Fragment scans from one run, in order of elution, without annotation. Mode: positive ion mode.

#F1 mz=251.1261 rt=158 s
MAJOR, > 25 %: m/z 251.126
MODERATE, 5–25 %: m/z 216.140, 160.101, 234.149, 132.080, 231.146

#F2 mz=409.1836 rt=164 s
MAJOR, > 25 %: m/z 409.184
MODERATE, 5–25 %: m/z 391.195, 225.045, 209.080, 407.189, 392.199, 243.055, 241.014, 223.005, 261.066
MINOR, ≤ 5 %: m/z 223.031, 199.063, 181.054, 217.075

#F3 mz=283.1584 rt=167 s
MAJOR, > 25 %: m/z 247.145, 177.139, 265.155
MODERATE, 5–25 %: m/z 223.145, 205.135, 219.150, 178.142, 248.148, 266.160
MINOR, ≤ 5 %: m/z 224.148, 281.138, 191.154

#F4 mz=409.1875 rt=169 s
MAJOR, > 25 %: m/z 409.185
MODERATE, 5–25 %: m/z 391.197, 407.189, 230.140, 323.194, 212.127, 196.132
MINOR, ≤ 5 %: m/z 258.130, 195.101, 210.114, 277.187

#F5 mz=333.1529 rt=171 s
MAJOR, > 25 %: m/z 333.152
MODERATE, 5–25 %: m/z 149.061, 156.106
MINOR, ≤ 5 %: m/z 105.073

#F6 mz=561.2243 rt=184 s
MAJOR, > 25 %: m/z 387.135, 231.055, 213.045, 249.066
MODERATE, 5–25 %: m/z 388.138
MINOR, ≤ 5 %: m/z 232.058, 167.071, 214.049, 389.142, 405.144

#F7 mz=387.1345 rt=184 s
MAJOR, > 25 %: m/z 213.044, 231.056, 195.034, 249.065
MODERATE, 5–25 %: m/z 232.058, 214.050, 196.038
MINOR, ≤ 5 %: m/z 385.221, 229.017, 157.017, 250.069, 247.027

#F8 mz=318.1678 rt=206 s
MAJOR, > 25 %: m/z 181.052, 150.064, 149.064, 201.007, 111.044, 150.096, 272.160, 145.102, 153.056, 300.161, 133.103, 110.061

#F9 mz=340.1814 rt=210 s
MAJOR, > 25 %: m/z 338.168, 340.178, 164.072, 137.062, 136.076, 122.073, 93.073, 105.034, 338.217, 131.004, 124.075, 195.038, 152.072, 138.090

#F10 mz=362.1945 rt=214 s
MAJOR, > 25 %: m/z 362.194
MODERATE, 5–25 %: m/z 139.111, 360.211, 95.087, 277.096, 227.055, 233.073, 346.247, 109.102, 177.055, 314.236, 342.234, 209.050, 301.187

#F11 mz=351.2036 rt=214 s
MAJOR, > 25 %: m/z 349.169, 349.204, 333.212, 333.176, 245.074, 195.107
MODERATE, 5–25 %: m/z 107.052, 153.060, 305.176, 333.133, 336.189, 97.068, 335.188, 165.096

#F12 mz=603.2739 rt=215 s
MAJOR, > 25 %: m/z 415.168, 245.072, 263.083, 227.061
MODERATE, 5–25 %: m/z 416.171, 246.076
MINOR, ≤ 5 %: m/z 417.173, 228.065, 264.086

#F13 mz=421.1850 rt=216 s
MAJOR, > 25 %: m/z 233.078, 167.072, 383.168
MODERATE, 5–25 %: m/z 251.091, 234.082, 355.173, 384.170, 125.098, 215.066, 337.163, 173.062, 205.086
MINOR, ≤ 5 %: m/z 187.076, 249.066

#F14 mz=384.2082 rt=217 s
MAJOR, > 25 %: m/z 384.207
MODERATE, 5–25 %: m/z 227.061
MINOR, ≤ 5 %: m/z 381.700, 382.189, 365.198, 365.241, 233.075, 277.099, 189.038, 366.193, 207.058, 99.084, 89.061, 194.096

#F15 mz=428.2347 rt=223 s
MAJOR, > 25 %: m/z 428.235
MINOR, ≤ 5 %: m/z 425.726, 425.226, 133.088, 425.266, 290.214, 426.255, 426.220, 291.213, 240.117, 409.273, 391.222, 251.088, 218.104

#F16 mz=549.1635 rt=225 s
MAJOR, > 25 %: m/z 549.163
MODERATE, 5–25 %: m/z 337.109, 338.111
MINOR, ≤ 5 %: m/z 181.052, 220.037, 233.082, 339.146, 365.089, 337.163, 206.056, 534.137, 519.114, 192.042, 221.045

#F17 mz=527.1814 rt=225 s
MAJOR, > 25 %: m/z 181.052
MODERATE, 5–25 %: m/z 185.083, 182.055, 153.057, 325.095
MINOR, ≤ 5 %: m/z 155.073, 199.063

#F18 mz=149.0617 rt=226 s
MAJOR, > 25 %: m/z 105.035, 77.040
MODERATE, 5–25 %: m/z 149.062, 95.051, 106.038

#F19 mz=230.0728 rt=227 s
MAJOR, > 25 %: m/z 105.035, 179.004, 160.993, 197.015, 149.061, 215.025
MODERATE, 5–25 %: m/z 147.985, 77.040, 165.996, 100.992, 184.006, 145.019, 117.002, 163.029

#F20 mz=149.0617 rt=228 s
MAJOR, > 25 %: m/z 105.035, 77.040
MODERATE, 5–25 %: m/z 149.062, 106.039
MINOR, ≤ 5 %: m/z 95.052

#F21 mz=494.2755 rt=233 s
MAJOR, > 25 %: m/z 494.275, 474.365
MODERATE, 5–25 %: m/z 475.374, 491.265, 492.273, 265.141, 315.238, 475.288, 233.078, 396.334
MINOR, ≤ 5 %: m/z 138.060, 251.080, 151.041, 208.136

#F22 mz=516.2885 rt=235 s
MAJOR, > 25 %: m/z 516.287
MODERATE, 5–25 %: m/z 513.275
MINOR, ≤ 5 %: m/z 514.284, 513.776, 333.065, 211.174, 514.321, 233.080, 181.054, 135.117, 133.087, 496.293, 319.163, 237.162

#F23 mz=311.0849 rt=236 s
MAJOR, > 25 %: m/z 156.079, 108.046, 156.013
MODERATE, 5–25 %: m/z 92.051, 311.085, 245.107, 154.063, 173.060, 218.026, 155.071, 157.082, 230.082
MINOR, ≤ 5 %: m/z 127.052, 141.055

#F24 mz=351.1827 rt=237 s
MAJOR, > 25 %: m/z 351.181, 235.097, 155.040, 349.201, 173.052
MODERATE, 5–25 %: m/z 191.061, 349.167, 277.104, 209.073, 333.211, 335.240, 251.129, 263.166, 293.140

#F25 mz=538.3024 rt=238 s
MAJOR, > 25 %: m/z 538.302
MODERATE, 5–25 %: m/z 536.298, 535.290, 536.256, 535.333, 389.179, 337.110, 477.256, 279.124, 329.163, 144.060, 343.172, 133.089, 279.162

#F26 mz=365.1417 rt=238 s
MAJOR, > 25 %: m/z 363.183, 349.202, 363.221
MODERATE, 5–25 %: m/z 160.992, 197.017, 107.085, 349.251, 250.161, 321.174, 249.204, 165.057, 346.244, 212.078, 265.153

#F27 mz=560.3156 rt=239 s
MAJOR, > 25 %: m/z 560.315
MODERATE, 5–25 %: m/z 337.111
MINOR, ≤ 5 %: m/z 557.311, 558.319, 180.106, 249.151, 335.185, 557.353, 133.087, 557.804, 233.079, 338.113, 558.368, 123.046

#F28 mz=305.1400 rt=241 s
MAJOR, > 25 %: m/z 305.139
MODERATE, 5–25 %: m/z 288.197, 237.113, 179.003, 148.078, 180.102
MINOR, ≤ 5 %: m/z 173.117, 184.136, 178.088, 241.078, 169.065, 166.947, 171.119, 287.218

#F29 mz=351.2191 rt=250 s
MAJOR, > 25 %: m/z 351.219, 349.203
MODERATE, 5–25 %: m/z 349.167, 283.091, 333.208, 335.232, 301.100, 149.060, 305.174, 290.215, 135.083, 133.104, 332.193, 153.094

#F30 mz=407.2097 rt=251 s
MAJOR, > 25 %: m/z 251.129, 407.207
MODERATE, 5–25 %: m/z 293.141, 405.196, 405.227, 389.200, 265.147, 118.052, 233.116, 252.133, 405.264, 167.072, 257.045, 125.098

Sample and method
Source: Homo sapiens
MS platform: maXis
Preparation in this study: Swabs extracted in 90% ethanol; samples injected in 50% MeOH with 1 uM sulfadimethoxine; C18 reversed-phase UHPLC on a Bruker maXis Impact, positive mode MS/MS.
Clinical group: pregnant
Treatment: before probiotic supplement
Material: rectal swab
Method: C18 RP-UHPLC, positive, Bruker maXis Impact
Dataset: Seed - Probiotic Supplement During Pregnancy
